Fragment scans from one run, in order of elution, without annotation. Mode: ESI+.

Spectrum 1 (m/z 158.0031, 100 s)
55.9353 4
69.0707 2
70.0658 2
78.9977 10
84.0450 3
86.0971 4
97.0081 43
106.9924 25
111.9687 2
112.0761 5
112.1125 13
125.0028 100
128.9508 2
146.9618 2

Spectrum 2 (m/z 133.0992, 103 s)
69.0706 3
70.0740 13
86.0970 24
87.1003 100

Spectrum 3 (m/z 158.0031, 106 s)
55.9353 4
78.9977 10
84.0451 2
97.0082 43
106.9924 26
111.9688 2
112.0760 3
112.1124 5
125.0028 100
146.9614 2

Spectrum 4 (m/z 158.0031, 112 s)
55.9353 4
56.0503 4
70.0659 3
78.9977 10
84.0450 5
86.0971 3
97.0082 39
98.0607 3
102.0555 2
106.9924 23
111.9688 2
112.0762 5
112.1125 11
116.0715 3
125.0028 100
128.9509 2
130.0655 2
140.0703 2
146.9616 3

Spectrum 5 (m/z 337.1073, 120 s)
80.9456 2
97.0079 6
105.0129 3
116.9664 7
121.0078 2
121.0168 2
123.0235 47
132.0035 3
139.0181 3
141.9982 4
147.0230 12
163.0180 2
165.0338 69
165.0699 5
191.0493 27
195.0247 3
204.0240 3
207.0422 5
215.0872 2
233.0599 100
251.0780 2
267.0448 3
311.0352 7

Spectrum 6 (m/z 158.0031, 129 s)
55.9352 5
70.0657 2
70.9426 2
78.9977 9
84.0450 3
97.0081 40
106.9923 25
111.9686 4
112.0761 4
112.1124 7
125.0027 100
128.9509 3
129.9788 2
146.9612 4
153.9559 2

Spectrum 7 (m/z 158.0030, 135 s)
55.9352 7
70.9426 2
78.9977 11
84.0449 3
97.0081 42
106.9923 25
111.9687 5
112.0761 4
112.1124 4
125.0027 100
128.9510 4
129.9792 2
135.9455 2
146.9615 4
153.9560 3

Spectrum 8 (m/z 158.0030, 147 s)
55.9352 8
70.0659 2
70.9425 2
78.9976 9
84.0450 3
97.0081 40
106.9923 24
111.9689 4
112.0760 5
112.1123 6
125.0027 100
128.9510 4
129.9790 2
135.9455 2
146.9612 4
153.9557 2

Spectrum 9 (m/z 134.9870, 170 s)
55.9352 15
60.9872 2
72.9378 8
78.9977 12
79.0549 5
90.9481 5
93.0704 4
97.0081 100
106.9923 5
107.0495 6
107.9508 2
125.0026 27
125.9610 5

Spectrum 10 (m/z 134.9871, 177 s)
55.9352 17
60.9872 3
71.9301 3
72.9378 8
78.9977 13
79.0549 4
89.9402 2
90.9483 6
93.0705 2
97.0081 100
106.9923 6
107.0496 6
107.0858 3
107.9509 3
125.0027 25
125.9613 6

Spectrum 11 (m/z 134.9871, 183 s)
55.9352 16
72.9379 9
78.9977 12
79.0548 4
89.9405 2
90.9483 6
93.0704 3
97.0081 100
106.9923 6
107.0495 6
107.9509 3
125.0027 25
125.9613 6

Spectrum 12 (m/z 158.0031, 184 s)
53.0395 2
55.9353 11
70.0659 3
70.9426 2
72.9379 3
78.9977 11
84.0451 5
84.0815 2
88.9531 3
95.0498 2
97.0081 39
106.9924 23
111.9688 4
112.0761 6
112.1126 5
125.0027 100
128.9509 4
129.9790 3
135.9453 3
146.9615 6
153.9557 4

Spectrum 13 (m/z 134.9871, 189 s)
55.9352 15
60.9873 2
72.9378 8
78.9977 13
79.0548 3
89.9405 2
90.9483 5
93.0705 3
97.0081 100
106.9922 5
107.0495 5
107.9508 2
108.9585 2
125.0027 25
125.9613 5

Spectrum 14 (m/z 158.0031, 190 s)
55.9352 13
70.0659 3
70.9426 5
72.9380 3
78.9977 10
84.0449 4
88.9530 2
90.9482 2
95.0497 2
97.0081 42
106.9923 24
111.9685 5
112.0761 7
112.1124 5
125.0027 100
125.9611 2
128.9509 6
129.9789 3
130.0651 2
135.9453 3
146.9613 8
153.9561 5

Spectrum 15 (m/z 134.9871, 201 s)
55.9353 17
60.9873 3
72.9378 7
78.9977 11
79.0549 4
89.9405 2
90.9483 6
93.0704 3
97.0081 100
106.9925 5
107.0495 4
107.0862 2
107.9508 2
108.9587 3
125.0027 27
125.9615 5

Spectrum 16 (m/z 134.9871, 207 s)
55.9352 19
72.9378 9
78.9977 11
79.0549 4
89.9404 2
90.9483 7
93.0704 3
97.0081 100
106.9924 6
107.0495 5
107.0859 2
107.9511 3
125.0027 28
125.9612 7

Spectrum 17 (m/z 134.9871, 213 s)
55.9353 16
60.9873 3
72.9378 8
78.9977 13
79.0548 3
90.9483 7
93.0705 3
97.0081 100
106.9923 6
107.0494 6
107.0860 2
107.9506 4
108.9587 3
125.0027 25
125.9612 6

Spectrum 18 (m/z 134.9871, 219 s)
55.9352 20
60.9872 2
71.9300 3
72.9378 10
78.9976 11
79.0549 4
89.9405 3
90.9483 8
93.0704 3
97.0081 100
106.9923 5
107.0495 5
107.9508 2
108.9588 2
125.0027 28
125.9611 6

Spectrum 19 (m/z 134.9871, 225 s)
55.9352 18
60.9873 3
72.9379 8
78.9977 13
79.0547 3
89.9404 2
90.9483 7
93.0705 3
97.0081 100
106.9923 5
107.0496 4
107.0859 2
107.9509 3
108.9587 3
125.0027 29
125.9612 6

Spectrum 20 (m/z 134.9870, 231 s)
55.9352 18
60.9872 2
72.9378 10
78.9976 15
79.0549 3
89.9404 3
90.9482 6
93.0704 2
97.0081 100
106.9924 5
107.0496 4
107.0856 2
107.9507 4
108.9587 3
125.0027 27
125.9612 6

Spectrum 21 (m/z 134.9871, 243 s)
55.9353 20
71.9300 2
72.9379 9
78.9977 14
79.0549 4
89.9405 3
90.9483 8
93.0704 3
97.0081 100
106.9923 7
107.0496 4
107.0860 2
107.9510 3
108.9585 4
125.0028 26
125.9613 7

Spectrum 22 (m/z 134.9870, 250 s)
55.9352 19
60.9872 3
71.9300 2
72.9378 8
78.9977 13
79.0547 2
90.9482 7
93.0703 3
97.0081 100
106.9922 5
107.0495 5
107.9510 3
108.9587 2
125.0027 25
125.9612 7

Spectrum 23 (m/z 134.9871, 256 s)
55.9352 21
60.9872 2
71.9300 2
72.9378 10
78.9977 12
79.0549 4
89.9404 2
90.9482 7
93.0703 3
97.0081 100
106.9923 6
107.0496 3
107.9511 4
108.9586 3
125.0028 26
125.9613 7

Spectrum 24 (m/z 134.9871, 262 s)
55.9352 18
71.9299 3
72.9378 10
78.9977 13
79.0549 4
89.9405 2
90.9482 7
93.0705 3
97.0081 100
106.9923 6
107.0496 4
107.0860 2
107.9511 3
108.9587 3
125.0028 28
125.9611 6

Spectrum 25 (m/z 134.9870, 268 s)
55.9352 20
60.9872 2
71.9299 2
72.9378 9
78.9977 11
79.0549 3
89.9404 2
90.9483 7
93.0704 3
97.0081 100
106.9922 6
107.0494 4
107.9509 2
108.9587 3
123.9456 2
125.0027 27
125.9612 7

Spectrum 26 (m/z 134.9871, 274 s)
55.9352 18
60.9874 3
71.9300 3
72.9379 10
78.9977 11
79.0550 3
89.9404 2
90.9482 6
93.0703 2
97.0081 100
106.9923 7
107.0496 4
107.0860 2
107.9507 3
125.0027 28
125.9612 7

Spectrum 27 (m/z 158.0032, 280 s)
55.9352 6
78.9977 11
97.0081 42
106.9923 27
112.0758 2
125.0027 100
128.9510 3
146.9612 4

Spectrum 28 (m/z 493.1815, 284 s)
103.0549 5
110.0604 3
120.0810 100
131.0493 3
152.0707 11
166.0863 83
328.1031 2
493.1814 8

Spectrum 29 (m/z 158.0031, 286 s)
55.9352 4
78.9976 11
97.0081 41
106.9923 26
112.1124 3
125.0027 100
128.9509 2
146.9614 3
148.0183 3
158.0028 2

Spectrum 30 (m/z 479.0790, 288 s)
71.0138 2
73.0288 3
74.0066 3
85.0290 5
97.8837 1
109.0527 4
113.0236 2
120.0116 3
122.1551 1
137.0379 1
140.0165 26
142.0321 9
171.9885 42
182.0270 5
184.0426 54
194.1504 1
213.9990 30
257.0411 10
261.0354 2
303.0466 15
479.0787 100

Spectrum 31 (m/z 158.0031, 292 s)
55.9352 3
78.9977 12
97.0081 44
106.9923 28
112.0759 2
112.1124 3
125.0027 100
146.9616 2
148.0184 3

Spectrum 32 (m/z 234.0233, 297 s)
85.0291 5
86.0324 2
110.0604 36
112.0665 2
152.0707 100
154.0762 13
198.0759 3
234.0223 17

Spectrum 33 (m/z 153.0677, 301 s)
93.0533 3
94.0372 2
110.0604 33
111.0637 100
112.0480 3
135.0637 3

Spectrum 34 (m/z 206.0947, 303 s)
118.0657 5
119.0688 14
133.0844 5
144.0782 2
145.0842 12
146.0600 15
147.0635 52
160.0952 8
171.0636 5
188.0704 4
189.0740 100

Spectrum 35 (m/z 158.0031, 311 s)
55.9352 2
78.9977 12
83.0497 3
97.0081 41
106.9923 26
112.0760 3
112.1124 7
120.0238 2
125.0027 100
130.0655 2
140.1069 12
148.0183 6

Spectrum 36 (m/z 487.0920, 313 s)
94.0657 3
122.0604 4
123.0678 3
138.0548 2
185.0522 13
198.0601 3
269.0798 2
289.0651 4
292.0890 5
301.0662 2
302.0735 8
304.0891 75
306.1044 4
316.0888 15
317.0965 3
320.0839 29
334.0991 3
335.1071 3
366.0721 17
487.0916 100

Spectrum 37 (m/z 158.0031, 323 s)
78.9977 11
97.0081 42
106.9923 25
112.0760 3
112.1123 4
120.0239 4
125.0027 100
130.0078 4
140.1071 3
141.0910 5
148.0184 9

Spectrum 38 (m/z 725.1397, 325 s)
94.0656 4
122.0602 5
123.0681 3
185.0522 12
198.0598 5
289.0652 4
292.0895 5
302.0734 7
304.0890 94
306.1057 4
316.0897 17
317.0972 4
320.0844 31
334.1014 4
335.1066 5
366.0722 3
549.1141 2
725.1393 100

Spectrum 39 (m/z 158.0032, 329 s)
55.9352 2
78.9977 10
97.0081 44
106.9923 27
112.0763 3
112.1124 4
120.0240 3
125.0027 100
130.0080 3
140.1071 2
148.0185 10

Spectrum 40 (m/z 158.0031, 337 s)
78.9977 11
97.0081 41
106.9923 24
112.0760 3
112.1125 5
120.0238 4
125.0028 100
130.0080 4
130.0650 4
140.1071 2
148.0185 10

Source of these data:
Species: Homo sapiens
Study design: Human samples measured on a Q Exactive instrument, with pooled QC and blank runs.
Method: Q Exactive
Data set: data grenoble-08-06-2020-blabla
MassIVE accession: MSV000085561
